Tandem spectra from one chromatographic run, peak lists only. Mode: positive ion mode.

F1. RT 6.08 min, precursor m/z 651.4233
{"mz": [93.0051,113.0592,146.9144,207.0530,245.1354,250.0366,261.1605,303.1951,325.1314,337.1031,341.1878,353.2147,365.1344,365.2255,376.8727,437.2514,438.1841,439.2514,491.3154,519.3140,536.1857,579.3244,613.3441,614.3353,631.3479,631.4059,649.4283,651.4204],
 "I": [44,28,35,38,33,28,35,35,30,61,28,31,28,30,26,30,33,39,50,28,27,31,31,32,31,58,31,100]}

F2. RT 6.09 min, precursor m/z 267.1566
{"mz": [92.1185,97.9977,108.0142,121.1040,128.9774,133.0989,137.1267,141.0774,141.0939,153.1183,162.9910,165.0916,173.1068,191.1023,209.1375,211.0213,217.1133,221.1379,232.0125,245.0637,249.1498,251.1173,251.1898,253.0798,257.8004,264.0860,265.1373,267.1541],
 "I": [5,3,5,6,7,6,8,7,6,6,7,8,7,8,7,7,8,7,6,5,7,7,12,7,5,6,16,100]}

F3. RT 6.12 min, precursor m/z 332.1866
{"mz": [79.0087,90.8945,105.0318,119.0781,121.1000,142.1484,149.0649,149.0965,176.0368,179.1241,236.2036,239.2293,245.0769,250.0405,251.1653,269.8755,271.1227,272.3203,291.1465,307.9137,313.2699,315.2706,317.2137,330.2232],
 "I": [50,52,71,66,79,10,100,52,27,23,32,76,21,24,44,45,27,27,63,26,60,53,44,26]}

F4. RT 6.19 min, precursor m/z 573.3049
{"mz": [109.1031,132.0038,155.0109,179.1007,209.0803,227.1365,238.1374,274.1855,291.1767,313.2711,314.2687,314.3202,339.1876,461.2201,499.2736,505.1971,526.6339,528.2200,537.2869,554.9678,557.3288,561.6648,570.3302,570.3754,570.4728,570.7945,571.2336,571.3444],
 "I": [21,23,19,21,28,22,19,19,21,100,41,22,19,27,21,19,21,19,36,28,20,21,28,19,20,22,19,28]}

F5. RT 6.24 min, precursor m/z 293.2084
{"mz": [145.0987,149.1351,159.0939,205.1474,233.0781,236.1359,249.2256,259.1767,273.1810,291.2003,293.2123],
 "I": [44,44,23,32,28,30,38,38,37,34,100]}

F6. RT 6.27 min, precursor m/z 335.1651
{"mz": [119.1562,154.0831,181.1221,209.7544,217.0404,223.1348,225.9802,226.9177,251.1746,253.2204,258.1910,263.2463,264.8246,284.9308,292.1864,305.2196,310.1948,314.1545,317.2525,326.3103,332.9085,333.1483,333.2094,333.2718,333.3312,333.4099],
 "I": [49,13,46,64,59,67,58,68,51,48,38,41,58,52,46,64,58,22,39,51,51,48,100,45,77,33]}

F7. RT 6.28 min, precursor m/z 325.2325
{"mz": [117.0548,145.8865,153.1286,161.0888,182.2249,215.1564,221.9593,227.1579,229.1993,231.0502,246.0907,265.2526,268.2661,272.1595,278.7463,282.2798,285.2911,286.2800,301.1548,305.2200,305.6722,307.1913,307.2555,307.6729,308.2667,323.1830,323.2188,325.2344],
 "I": [29,18,19,30,22,22,24,19,20,24,31,24,21,24,19,25,49,20,22,26,22,23,21,27,21,21,25,100]}

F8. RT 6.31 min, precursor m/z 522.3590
{"mz": [119.8589,151.0273,183.0369,184.0760,193.1137,233.0812,249.1848,254.1737,289.1830,289.7485,303.1886,323.1645,331.2181,339.2920,351.2242,354.0723,399.1717,424.6624,433.2159,439.2854,443.5089,487.2368,499.3446,503.1412,503.3361,508.3155,516.3209,519.2886],
 "I": [62,54,76,96,57,74,84,69,56,56,69,57,65,75,62,54,62,66,56,65,56,71,62,60,81,56,100,69]}

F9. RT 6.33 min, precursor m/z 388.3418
{"mz": [109.1093,114.0901,136.0730,150.1065,151.1030,153.9594,163.8639,220.9813,231.9642,233.1176,271.1648,282.1621,283.2733,284.2690,287.1286,302.0977,305.1149,305.1810,325.1353,336.1992,342.0710,349.1420,349.1743,358.1851,367.1534,373.1535,381.6912,388.3408],
 "I": [16,9,9,8,9,12,8,10,11,7,7,10,10,8,7,8,8,7,10,11,7,8,8,11,11,7,12,100]}

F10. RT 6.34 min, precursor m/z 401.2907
{"mz": [95.0879,139.0001,145.0867,167.1723,199.1173,201.0007,232.8927,239.2412,246.1432,270.2381,283.2628,283.7189,305.2505,318.6611,319.2334,336.3269,352.8261,369.1847,383.2755,384.2151,384.2814,387.8520,388.9660,390.2546,391.2500,399.2112,399.3862,401.2917],
 "I": [39,32,29,40,23,21,38,24,31,37,55,26,32,38,21,26,27,24,24,27,31,22,24,27,33,19,34,100]}

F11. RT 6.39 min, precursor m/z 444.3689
{"mz": [145.1061,159.1168,209.0143,272.2874,279.1583,292.1389,307.1526,309.2352,311.0544,311.2229,331.1497,343.7486,344.6865,355.1634,355.2197,359.1393,370.1918,389.2336,391.1443,391.2900,397.1506,406.3179,409.2721,409.3406,417.7025,425.1142,437.3857,444.3718],
 "I": [16,18,19,21,31,20,24,17,19,18,16,21,18,17,16,21,17,26,18,22,16,20,17,16,28,18,22,100]}

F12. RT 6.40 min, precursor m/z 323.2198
{"mz": [93.0646,110.0530,125.0964,164.0421,176.0705,197.9643,209.2093,227.9646,229.7954,235.9520,266.0885,278.1573,284.0135,307.2249,319.8057,321.2025,321.2310,323.2167],
 "I": [25,12,36,30,34,8,36,30,5,28,26,38,29,22,14,26,25,100]}

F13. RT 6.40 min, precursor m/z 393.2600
{"mz": [147.1145,201.1471,203.1506,215.1877,223.1669,276.9271,277.1789,279.0842,280.1492,280.1925,283.1622,320.2329,320.8138,323.2164,323.8440,329.2570,347.6554,353.2818,354.2888,355.0760,373.7029,375.2474,377.2743,390.3129,390.3483,391.2121,391.3005,393.2571],
 "I": [37,31,15,25,23,34,31,36,24,29,31,45,31,34,25,26,32,43,25,41,56,34,23,18,26,30,21,100]}

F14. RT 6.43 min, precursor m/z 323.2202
{"mz": [76.8979,91.0555,117.0524,183.8343,221.1228,257.2380,283.0817,285.2760,303.2640,307.2433,321.1238,321.1667,321.2059],
 "I": [59,48,83,72,76,66,71,64,55,100,74,60,59]}

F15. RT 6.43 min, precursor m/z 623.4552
{"mz": [122.1003,135.1179,181.1295,186.0865,207.1158,207.1358,213.1660,225.1096,228.9663,239.1391,256.3003,321.2380,322.2340,323.2278,324.2200,348.2084,383.2396,420.8840,446.2784,449.3067,453.2304,455.2199,479.2984,480.2968,514.1735,620.4075,620.9430,621.3699],
 "I": [88,72,85,65,63,72,69,83,66,88,69,60,63,68,75,63,100,72,74,66,62,68,66,65,66,71,74,71]}

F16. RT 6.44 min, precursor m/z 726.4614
{"mz": [155.0972,167.1127,209.1200,213.0934,225.1753,227.1162,351.2494,405.2780,409.2746,413.1978,439.2675,465.2799,470.3770,485.3306,486.3352,538.3764,555.1022,569.8866,571.1797,601.7507,656.7940,678.3302,693.3942,706.8181,711.4134,723.4380,723.4884,724.4304],
 "I": [68,57,48,48,44,49,46,45,58,46,54,49,44,69,46,58,51,43,43,48,51,47,47,44,100,96,67,45]}

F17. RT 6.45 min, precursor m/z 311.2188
{"mz": [107.0608,133.1060,161.0986,165.0509,195.1074,223.0068,227.1064,245.8280,254.8627,263.0652,268.0960,268.2688,277.9222,291.1800,308.9409,309.1269,309.1963,309.2380,311.2200],
 "I": [19,17,18,16,21,14,26,6,18,17,22,23,13,12,10,19,17,21,100]}

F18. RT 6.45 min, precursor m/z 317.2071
{"mz": [99.1241,105.0357,123.1144,149.0598,150.0675,271.2239,275.1684,277.1695,294.8937,314.6978,315.2277,315.3478,317.2086],
 "I": [38,30,24,48,11,19,36,24,19,20,29,19,100]}

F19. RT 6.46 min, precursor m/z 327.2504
{"mz": [95.0821,117.0666,130.9926,135.1136,157.1019,192.0116,209.1896,234.2038,267.2736,268.3065,269.2085,277.3120,285.2768,286.0673,286.2828,294.3118,304.0382,304.6945,306.2599,309.2383,312.3250,319.6889,325.2682],
 "I": [19,17,17,26,25,12,21,20,12,33,13,25,17,21,15,24,25,17,21,16,100,23,20]}

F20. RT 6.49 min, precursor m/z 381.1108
{"mz": [98.0373,151.1056,189.1267,212.0696,233.0722,234.1674,281.2370,297.2467,299.2128,319.2621,337.2001,349.7115,352.6507,379.1487,379.2456,379.2727,381.1091],
 "I": [13,20,9,23,25,32,24,50,37,22,18,29,26,53,20,16,100]}

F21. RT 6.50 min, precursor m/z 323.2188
{"mz": [87.9153,105.0316,132.0906,175.1423,209.1866,221.1884,235.1702,283.1760,285.2717,294.9653,303.2195,305.2018,306.0856,306.2493,307.2672,307.3405,315.6835,321.2457,323.2184],
 "I": [8,12,7,12,14,8,8,15,15,15,12,13,9,9,11,18,14,8,100]}

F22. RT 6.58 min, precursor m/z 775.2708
{"mz": [192.9345,243.0872,252.2837,267.1136,269.1670,361.8572,362.9280,365.1346,366.1436,367.1472,368.1581,383.1834,385.1378,421.2255,429.0309,433.1179,435.2040,436.3300,437.1702,442.2369,513.3826,529.3018,597.3681,603.2982,631.2208,657.3642,709.5554,738.9664],
 "I": [10,12,10,11,9,11,14,100,28,21,17,10,9,10,9,10,13,11,10,12,10,9,9,14,10,9,11,20]}

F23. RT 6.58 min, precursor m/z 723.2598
{"mz": [163.1087,184.0730,189.1295,227.1991,235.1651,239.0851,241.1948,269.0494,271.1396,285.3483,315.1863,316.3252,365.1363,366.1398,381.1099,382.1151,382.1788,383.1097,383.1678,437.1910,449.2292,466.0644,467.3285,521.1550,535.2898,664.4716,721.4144,721.4620],
 "I": [14,11,16,31,12,11,11,11,12,12,11,14,18,11,100,36,11,16,12,12,13,11,10,11,14,13,19,18]}

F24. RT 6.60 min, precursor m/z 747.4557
{"mz": [123.0817,144.1227,193.1005,259.1649,261.1296,267.1104,283.0265,349.2550,355.1680,402.2346,403.2475,407.1739,443.2054,444.2190,447.2404,469.3574,476.3124,557.3118,574.8328,577.3360,657.3541,668.8502,700.4025,723.4127,726.3278,726.4565,744.4413,747.4473],
 "I": [14,16,15,15,14,16,17,16,13,14,16,15,14,16,13,16,15,14,17,16,13,15,14,16,14,14,17,100]}

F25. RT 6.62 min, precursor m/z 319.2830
{"mz": [118.9412,132.8903,198.0936,217.0990,263.2325,277.2061,279.1979,317.2038,317.6992],
 "I": [44,52,71,100,89,50,79,65,53]}

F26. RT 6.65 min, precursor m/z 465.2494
{"mz": [137.0594,139.1082,176.9913,189.0884,198.1021,251.0610,253.7298,261.2221,262.1913,287.7431,291.0206,339.1658,345.1780,363.2812,365.1332,385.2899,386.3057,387.3234,406.1693,422.1521,424.1624,425.1815,426.1776,431.2506,458.1563,459.9815,463.2692,463.3114],
 "I": [7,6,10,7,7,8,12,7,9,8,7,7,6,7,8,100,23,7,6,8,6,8,6,10,7,8,8,14]}

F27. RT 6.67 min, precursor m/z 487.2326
{"mz": [121.9736,207.0255,233.1551,239.2453,246.1630,319.1672,321.6540,330.1300,339.1632,365.1703,368.3951,372.2022,383.1485,387.2659,387.3364,392.2917,439.6793,442.1953,446.2098,450.2552,453.3351,469.3532,470.3369,480.4962,484.3038,485.1145,485.2787,487.2335],
 "I": [9,8,7,7,7,7,8,7,9,8,9,7,9,10,11,7,9,8,7,7,7,7,7,7,8,10,10,100]}

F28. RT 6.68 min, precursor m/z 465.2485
{"mz": [116.9723,133.0904,145.0993,173.0946,193.2112,203.9100,245.1544,261.1393,280.7142,294.2049,311.1816,313.2108,321.9897,330.2529,359.3251,365.1513,369.1290,385.2958,386.3003,386.3381,387.3051,396.7709,402.1652,421.2951,422.2312,427.2643,427.2973,463.3022],
 "I": [27,35,27,32,32,39,37,29,37,34,27,34,33,45,27,28,34,100,44,28,34,36,41,29,33,25,27,59]}

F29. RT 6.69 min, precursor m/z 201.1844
{"mz": [103.0766,117.0971,160.1200,178.9881,183.1824,199.1259,201.1844],
 "I": [17,18,13,10,16,12,100]}

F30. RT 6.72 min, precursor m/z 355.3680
{"mz": [95.0879,121.0998,124.0105,124.9164,127.1127,155.1447,192.9615,230.0886,235.0422,253.2796,265.0803,295.2708,300.7260,308.3709,309.7740,314.2848,324.3198,331.2983,332.2150,332.2948,338.3376,339.3452,349.3132,353.2525,353.3522,355.3668],
 "I": [25,22,31,18,27,23,10,21,14,18,14,46,24,17,24,18,19,18,25,6,12,22,18,14,49,100]}

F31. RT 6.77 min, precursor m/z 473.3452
{"mz": [133.0850,143.1105,153.0689,205.0814,207.1445,272.0730,281.1429,290.9348,305.9772,310.2815,337.2262,357.8530,362.1695,363.9140,365.1985,370.2748,407.1314,409.1137,437.3717,443.3360,457.3459,464.7951,467.9802,470.2621,471.2971,471.3464,471.4268,473.3393],
 "I": [18,32,17,25,19,28,17,18,11,25,25,19,19,18,20,19,16,21,21,19,13,25,13,20,16,12,15,100]}

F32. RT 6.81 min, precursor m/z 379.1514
{"mz": [142.9032,153.0882,220.8118,274.9658,285.1243,287.8868,293.1860,303.1699,311.1755,321.2018,327.1253,336.7747,338.1714,344.6772,356.1975,364.2968,367.7124,377.1962,377.2657,379.1514],
 "I": [7,9,6,8,7,8,11,14,9,11,10,7,8,12,11,9,11,5,6,100]}

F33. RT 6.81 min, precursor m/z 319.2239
{"mz": [95.0836,209.0707,220.1468,223.0950,227.0335,243.2126,252.1142,260.0063,275.1936,285.2453,307.1754,313.1624,313.8778,317.2083,319.2216],
 "I": [9,8,6,5,8,8,7,9,8,4,5,9,3,11,100]}

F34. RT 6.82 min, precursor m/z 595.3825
{"mz": [98.1058,111.0405,139.0700,142.0601,155.0597,214.1112,280.1519,289.0531,342.3127,391.3311,414.9225,421.3325,436.7716,495.0951,499.3246,509.2645,515.3151,517.3681,518.3752,519.3714,528.1993,558.4075,564.3352,577.3362,592.3634,592.7801,593.3229,595.3778],
 "I": [24,13,18,21,15,16,13,12,19,16,27,11,15,12,15,21,14,15,18,30,13,12,17,12,16,12,11,100]}

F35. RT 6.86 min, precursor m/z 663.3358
{"mz": [105.0726,109.0679,182.0932,184.0726,185.1462,232.9114,257.1337,303.1335,311.1387,322.9288,337.2224,337.2480,339.1404,351.2582,365.1333,365.2873,372.1629,385.2972,402.1163,449.2410,465.2903,471.3593,571.3580,595.3400,635.8737,660.2852,661.3773,663.3353],
 "I": [29,38,30,39,27,39,32,28,37,30,29,33,27,28,27,38,26,26,32,29,36,27,28,27,27,33,74,100]}

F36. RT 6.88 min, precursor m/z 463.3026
{"mz": [113.8417,133.0809,145.0126,175.9602,210.1150,232.1223,243.1301,261.2255,316.1971,331.6823,337.1639,353.2306,362.2162,363.2587,385.1800,407.7756,409.7474,413.7984,416.9381,424.3923,429.3351,431.7801,443.2369,445.3094,448.9583,461.2776,461.5027,463.3037],
 "I": [6,7,7,6,10,8,8,9,10,7,6,8,9,8,6,9,8,6,6,6,9,7,8,8,8,11,7,100]}

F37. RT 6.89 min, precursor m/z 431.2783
{"mz": [135.8597,145.0491,175.1367,209.1956,221.8168,243.1053,254.7264,265.1487,267.2689,285.1897,309.2823,311.3021,312.2913,329.6736,340.2078,341.3394,376.2595,380.2427,381.2447,398.2342,407.2172,411.2798,411.3114,420.2836,424.2816,425.3112,429.3188,431.2765],
 "I": [13,13,9,8,10,10,10,10,8,10,12,20,9,8,12,8,12,9,10,10,8,8,27,11,13,11,45,100]}

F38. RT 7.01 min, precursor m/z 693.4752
{"mz": [111.0833,123.0398,209.1069,209.1817,220.0747,243.1214,275.2057,314.1801,317.2108,319.8181,323.2587,331.1722,337.1139,351.2627,352.1884,363.2481,365.1357,365.1418,366.1328,382.8679,417.2033,464.3215,467.3329,523.4203,532.4340,675.2379,691.4289,693.4775],
 "I": [18,15,15,14,15,14,14,17,14,14,17,16,16,20,16,18,15,19,20,17,17,20,14,14,15,16,14,100]}

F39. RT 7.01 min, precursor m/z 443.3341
{"mz": [133.0812,143.0733,145.0969,153.1387,160.0626,170.9071,177.1163,188.0995,210.1183,215.1422,231.1292,249.1385,255.1529,279.2254,285.2206,287.1162,309.2794,311.3184,345.7598,351.2068,352.2034,360.1819,409.2908,409.7605,429.3815,440.3783,441.3794,443.3351],
 "I": [8,6,6,8,6,7,7,8,7,6,8,6,10,8,7,8,16,10,7,8,7,6,10,6,7,6,6,100]}

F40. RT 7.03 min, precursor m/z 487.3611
{"mz": [176.7933,208.1323,229.1334,245.9194,250.2771,263.2244,271.1617,297.0212,297.1721,318.3569,329.6888,340.0691,373.2357,424.2457,427.2766,436.0723,437.2660,453.3688,453.7334,454.3441,459.2915,466.3266,469.3401,470.3756,472.0693,477.1251,484.3042,487.3602],
 "I": [6,4,3,4,3,4,8,3,3,3,5,4,4,3,3,4,4,4,5,4,5,3,3,3,4,3,3,100]}

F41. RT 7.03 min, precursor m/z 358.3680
{"mz": [103.0526,119.0847,120.0664,120.0882,160.0928,163.0732,174.2119,183.1533,220.9437,240.2777,259.1681,276.7896,288.9234,305.3134,305.3456,310.3384,322.3504,323.3338,328.6813,329.2047,338.3388,340.3609,341.2557,342.3706,355.2656,355.2993,356.2823,356.3543],
 "I": [20,22,31,34,29,26,21,20,25,22,18,26,42,29,33,31,23,29,34,23,23,100,22,28,28,21,86,27]}

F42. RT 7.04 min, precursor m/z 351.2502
{"mz": [76.0716,113.8781,129.0753,151.1012,176.1666,205.8301,237.2269,254.1524,270.2195,288.0952,331.2048,331.3017,333.3018,335.2013,335.3033,342.1976,349.1907,351.2545],
 "I": [3,17,25,21,15,23,13,25,6,22,19,17,40,20,7,26,37,100]}

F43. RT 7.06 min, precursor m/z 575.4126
{"mz": [91.0560,128.8785,168.9170,208.1120,247.1630,261.1422,280.7472,299.0689,311.2936,330.7048,332.7821,374.7212,377.2684,379.2426,415.2863,416.3334,431.2804,436.3754,453.1735,457.9016,475.2874,499.3548,520.2509,531.4467,532.3326,541.8439,553.3199,575.4138],
 "I": [5,6,5,5,5,5,6,5,4,9,5,6,5,6,5,5,5,5,7,5,6,4,5,4,7,5,5,100]}

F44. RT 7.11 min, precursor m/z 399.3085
{"mz": [105.0358,135.1183,146.9460,169.0796,171.0054,171.9281,182.1870,227.9922,233.1087,258.8662,271.1683,277.0934,283.2567,294.7572,307.1768,308.1788,311.2976,311.8339,312.3016,325.1930,342.2370,349.2204,352.4078,359.1390,365.2299,365.3060,393.4226,399.3070],
 "I": [7,9,5,5,4,5,6,8,6,6,5,5,5,5,6,7,26,5,7,6,5,5,5,6,6,6,5,100]}

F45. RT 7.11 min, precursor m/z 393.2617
{"mz": [175.0398,187.1420,208.1173,257.0664,340.1928,354.1736,377.3277,391.1980,391.2116,391.2203,391.2543,391.3015,391.3567,393.2592],
 "I": [17,22,24,18,24,17,38,18,13,20,18,11,14,100]}

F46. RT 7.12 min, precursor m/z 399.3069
{"mz": [123.0482,201.1475,209.1090,234.8348,236.8613,239.1028,267.0249,274.7294,275.1948,281.2497,282.2224,287.7395,290.9083,311.2915,312.1255,312.2873,344.2207,354.1846,358.2115,361.1937,367.1798,381.2870,384.2776,392.6806,397.3246,399.3077],
 "I": [5,3,7,3,5,4,4,5,5,6,5,3,3,9,3,4,3,8,5,4,2,5,4,3,5,100]}

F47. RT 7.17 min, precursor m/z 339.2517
{"mz": [107.0486,107.0644,116.9354,117.0560,126.0716,134.8803,142.1176,178.8819,211.1145,225.1166,230.1367,251.0077,271.1982,273.1882,273.9980,274.8619,275.1920,293.2034,293.2163,294.2213,295.2225,310.7212,321.2537,337.1012,337.3505,337.3871,339.2476],
 "I": [10,10,6,11,19,15,11,17,19,9,23,11,9,14,26,7,17,24,14,16,12,19,11,94,12,15,100]}

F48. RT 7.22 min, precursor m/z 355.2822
{"mz": [109.0969,111.1102,112.0795,115.0617,123.1167,197.8276,235.7477,236.0717,245.2357,246.2214,247.1874,263.2363,264.2514,298.3182,301.1438,303.1921,313.2871,314.1226,318.8070,331.2828,331.3081,336.2943,337.2658,337.2723,344.2577,350.3184,353.3013,355.2793],
 "I": [6,7,7,9,9,7,5,6,6,5,3,14,9,5,7,4,6,3,5,7,14,7,11,4,7,4,4,100]}

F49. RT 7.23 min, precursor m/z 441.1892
{"mz": [83.8922,105.1113,188.1016,219.1360,240.1473,264.0670,276.3120,277.2160,287.1625,288.1550,309.2804,311.2718,333.1808,335.0581,340.2038,356.9019,360.0523,384.1763,400.1346,400.6524,407.3011,409.2476,421.3482,425.3190,432.9219,438.3057,439.2513,441.1841],
 "I": [31,31,43,33,34,24,28,32,23,23,27,24,29,23,45,34,31,24,37,51,35,23,50,27,42,39,30,100]}

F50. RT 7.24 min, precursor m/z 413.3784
{"mz": [105.0679,107.0855,117.0665,123.1100,145.1011,148.1160,158.0989,158.9434,163.0065,187.1391,190.1105,216.9288,221.2270,229.1537,265.2585,269.2455,273.2304,279.2211,306.8872,311.2927,352.3553,365.2411,384.3830,385.2224,392.2547,395.3721,411.4004,413.3726],
 "I": [28,27,31,22,17,23,27,23,16,17,35,24,23,24,19,19,21,20,32,20,23,21,19,23,22,100,17,94]}

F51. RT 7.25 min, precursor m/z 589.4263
{"mz": [86.1015,267.0900,273.1723,277.1728,279.1779,284.2657,285.1624,316.3276,317.1742,335.2547,339.2556,342.1484,365.1306,367.2332,370.2411,389.3312,395.3671,409.3401,431.2833,479.3127,535.8407,551.3163,569.4129,580.8831,586.8563,587.2132,587.3753,589.4254],
 "I": [17,18,17,22,23,20,21,18,23,17,26,21,27,19,23,24,18,29,18,18,27,21,22,27,19,21,50,100]}

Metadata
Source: Homo sapiens
MS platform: maXis
Method: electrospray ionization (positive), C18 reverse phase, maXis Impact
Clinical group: healthy
Extract: ethanol-water (1:1)
Material: skin swab
Project: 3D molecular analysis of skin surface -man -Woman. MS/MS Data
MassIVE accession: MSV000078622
